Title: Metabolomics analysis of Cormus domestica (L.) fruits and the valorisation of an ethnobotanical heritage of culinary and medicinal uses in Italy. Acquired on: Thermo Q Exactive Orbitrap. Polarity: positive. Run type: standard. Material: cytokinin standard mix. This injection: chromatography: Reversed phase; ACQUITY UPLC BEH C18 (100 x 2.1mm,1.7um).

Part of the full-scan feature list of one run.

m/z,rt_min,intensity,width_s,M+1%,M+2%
297.2786,0.02,3.0e5,165,-,-
99.0803,0.03,1.2e6,191,-,-
167.9713,0.05,1.2e6,30,-,-
159.9689,0.06,2.3e6,17,-,-
148.9755,0.06,1.3e6,6,-,-
195.0652,0.11,3.7e5,71,-,-
264.2683,0.11,3.5e5,32,-,-
113.0231,0.12,9.4e5,220,-,-
164.0339,0.12,6.0e5,31,-,-
148.9755,0.12,1.3e6,2,-,-
153.0544,0.12,8.9e5,15,-,-
129.0656,0.12,7.6e5,377,-,-
141.0180,0.12,2.9e5,175,-,-
139.0387,0.13,7.4e5,26,-,-
138.0547,0.13,6.4e5,26,-,-
167.0703,0.13,2.9e5,27,-,-
148.9756,0.18,1.2e6,3,-,-
281.2473,0.18,5.1e5,211,-,-
130.9816,0.19,4.8e5,30,-,-
148.9756,0.25,1.3e6,4,-,-
112.9656,0.30,2.4e6,6,-,-
176.9741,0.30,2.3e6,4,-,-
126.9366,0.30,2.0e6,3,-,-
148.9756,0.30,1.7e6,6,-,-
163.9648,0.30,1.6e6,7,-,-
130.9873,0.30,1.5e6,7,-,-
146.9440,0.30,1.5e6,4,-,-
183.9757,0.30,1.5e6,4,-,-
114.9639,0.30,1.4e6,6,-,-
186.9808,0.30,1.3e6,8,-,-
126.9813,0.30,1.1e6,6,-,-
148.9429,0.30,1.1e6,3,-,-
185.9744,0.30,1.1e6,4,-,-
128.9335,0.30,1.1e6,4,-,-
129.9795,0.30,1.0e6,8,-,-
131.9612,0.30,8.7e5,9,-,-
190.9791,0.30,8.3e5,4,-,-
112.9573,0.30,7.7e5,2,-,-
107.9597,0.30,7.6e5,4,-,-
130.9323,0.30,7.3e5,2,-,-
94.9551,0.30,6.6e5,6,-,-
128.9794,0.30,5.9e5,2,-,-
139.9877,0.30,5.1e5,6,-,-
132.9828,0.30,5.1e5,6,-,-
171.9587,0.30,1.7e6,4,-,-
146.9801,0.30,1.6e6,6,-,-
139.9527,0.30,1.5e6,6,-,-
157.9633,0.30,1.5e6,5,-,-
137.9798,0.30,1.3e6,6,-,-
145.9542,0.30,1.2e6,7,-,-
103.9554,0.30,1.2e6,6,-,-
105.9628,0.30,1.2e6,4,-,-
148.9530,0.30,1.1e6,6,-,-
139.9238,0.30,6.2e5,5,-,-
150.9513,0.30,5.6e5,6,-,-
105.9536,0.30,4.9e5,6,-,-
166.9635,0.30,4.6e5,9,-,-
130.9234,0.30,4.4e5,7,-,-
148.9340,0.30,4.2e5,7,-,-
194.9747,0.30,2.9e5,5,-,-
150.9309,0.31,3.8e5,5,-,-
107.9714,0.31,2.8e5,5,-,-
113.9635,0.39,1.9e6,40,-,-
136.9530,0.39,1.5e6,13,-,-
118.9424,0.39,1.4e6,29,-,-
122.9737,0.39,1.1e6,120,-,-
178.9634,0.39,8.4e5,4,-,-
131.9740,0.39,5.9e5,31,-,-
164.9478,0.39,5.3e5,10,-,-
139.9630,0.39,4.1e5,21,-,-
130.9628,0.39,3.8e5,4,-,-
146.9373,0.39,3.1e5,6,-,-
100.9317,0.39,2.9e5,26,-,-
154.9554,0.39,2.8e5,7,-,-
136.0755,0.39,4.0e5,27,-,-
181.0284,0.40,2.4e6,2,-,-
158.0026,0.40,1.3e6,2,-,-
198.9846,0.40,1.3e6,2,-,-
152.9972,0.40,1.1e6,2,-,-
106.9918,0.40,1.0e6,2,-,-
153.0544,0.40,8.7e5,11,-,-
134.0391,0.40,6.0e5,2,-,-
130.0077,0.40,5.8e5,2,-,-
195.0261,0.40,4.6e5,2,-,-
203.0159,0.40,4.5e5,2,-,-
189.0004,0.40,3.8e5,2,-,-
148.0183,0.40,3.4e5,2,-,-
107.0282,0.40,3.3e5,2,-,-
97.0075,0.40,3.1e5,2,-,-
105.0031,0.41,2.3e6,3,14,14
181.9026,0.41,1.6e6,2,-,-
200.9126,0.41,1.5e6,2,-,-
158.0122,0.41,1.5e6,2,-,-
101.0082,0.41,1.4e6,2,-,-
179.9025,0.41,9.8e5,2,-,-
181.0017,0.41,9.4e5,2,-,-
153.0069,0.41,9.2e5,2,-,-
171.9788,0.41,9.1e5,2,-,-
128.0191,0.41,8.6e5,3,-,-
86.9926,0.41,8.0e5,3,-,-
106.9630,0.41,7.9e5,2,-,-
159.9616,0.41,7.5e5,2,-,-
186.9579,0.41,7.3e5,2,-,-
191.0224,0.41,7.3e5,2,-,-
137.0293,0.41,7.0e5,3,-,-
120.0196,0.41,6.8e5,3,-,-
214.9282,0.41,5.8e5,2,-,-
152.9689,0.41,5.5e5,9,-,-
88.9524,0.41,4.8e5,2,-,-
173.9770,0.41,4.7e5,3,-,-
176.9704,0.41,4.5e5,2,-,-
165.0242,0.41,3.7e5,3,-,-
178.9013,0.41,3.3e5,1,-,-
123.0136,0.41,3.3e5,3,-,-
190.9533,0.41,3.0e5,2,-,-
110.0085,0.41,2.7e5,2,-,-
174.9916,0.41,2.7e5,1,-,-
127.0344,0.41,1.4e6,2,-,-
166.9862,0.41,1.3e6,2,-,-
180.9014,0.41,1.2e6,2,-,-
177.0067,0.41,1.2e6,2,-,-
141.0136,0.41,9.7e5,2,-,-
154.9072,0.41,9.1e5,2,-,-
155.0291,0.41,8.0e5,2,-,-
171.9915,0.41,7.7e5,2,-,-
228.9076,0.41,7.4e5,2,-,-
113.0188,0.41,7.4e5,2,-,-
147.0136,0.41,6.9e5,3,-,-
142.0347,0.41,6.2e5,3,-,-
150.9131,0.41,3.8e5,2,-,-
107.4758,0.41,3.0e5,2,-,-
123.0031,0.41,2.8e5,1,-,-
151.0449,0.41,2.7e5,2,-,-
88.9910,0.41,2.7e5,2,-,-
133.0970,0.43,4.5e5,2,-,-
192.9921,0.43,1.8e6,2,-,-
304.2609,0.43,9.6e5,3,18,-
413.2658,0.43,4.8e5,4,-,-
164.9972,0.43,3.4e5,2,-,-
180.9792,0.43,2.7e5,2,-,-
140.0680,0.44,2.3e6,3,-,-
226.9511,0.44,1.2e6,2,-,-
236.0712,0.44,7.8e5,5,-,-
145.0259,0.44,4.5e5,1,-,-
214.9740,0.44,3.6e5,1,-,-
142.9385,0.44,3.6e5,1,-,-
185.0417,0.44,3.3e5,9,-,-
200.9585,0.44,3.0e5,2,-,-
195.0985,0.44,2.7e5,3,-,-
211.0026,0.44,2.7e5,2,-,-
173.0781,0.44,1.4e6,3,-,-
156.0419,0.44,9.7e5,3,-,-
157.0832,0.44,7.4e5,3,-,-
80.9477,0.44,6.2e5,2,-,-
112.0504,0.44,4.3e5,2,-,-
156.0766,0.44,4.1e5,3,-,-
171.0622,0.44,4.1e5,4,-,-
105.9536,0.44,3.1e5,2,-,-
104.1068,0.45,6.7e5,2,-,-
90.0912,0.46,5.7e5,3,-,-
164.1279,0.46,4.8e5,2,-,-
106.0497,0.46,9.9e5,2,-,-
106.0861,0.47,9.5e5,2,-,-
134.0445,0.47,4.6e5,2,-,-
150.1123,0.47,2.8e5,182,-,-
203.0523,0.47,1.5e6,2,-,-
120.0654,0.47,3.6e5,2,-,-
74.0963,0.48,2.4e6,2,-,-
144.9973,0.48,1.8e6,31,-,-
127.0725,0.48,1.4e6,2,-,-
153.0544,0.48,8.1e5,4,-,-
145.0493,0.48,6.5e5,213,-,-
157.0970,0.48,2.8e5,223,-,-
171.9959,0.48,3.0e5,6,-,-
151.0727,0.49,1.2e6,2,-,-
219.1350,0.49,1.6e6,1,-,-
88.1119,0.49,1.5e6,2,-,-
139.0500,0.49,1.2e6,2,-,-
222.1122,0.49,8.2e5,3,-,-
154.0441,0.49,7.9e5,2,-,-
224.1278,0.49,6.5e5,2,-,-
152.0564,0.49,5.5e5,2,-,-
234.0983,0.49,4.7e5,1,-,-
86.0962,0.49,4.5e5,2,-,-
144.1017,0.49,4.1e5,3,-,-
158.1173,0.49,3.1e5,21,-,-
168.1017,0.49,3.0e5,2,-,-
169.0969,0.49,2.9e5,439,-,-
160.1330,0.49,2.7e5,3,-,-
146.1173,0.49,2.6e5,5,-,-
136.1119,0.50,1.9e6,2,-,-
268.1038,0.50,1.0e6,1,-,-
210.1486,0.50,9.0e5,1,-,-
210.1122,0.50,8.2e5,2,-,-
108.0806,0.50,7.9e5,2,-,-
138.0911,0.50,7.2e5,2,-,-
166.1224,0.50,7.0e5,3,-,-
152.0704,0.50,5.4e5,5,-,-
166.0861,0.50,5.1e5,2,-,-
196.1329,0.50,4.7e5,2,-,-
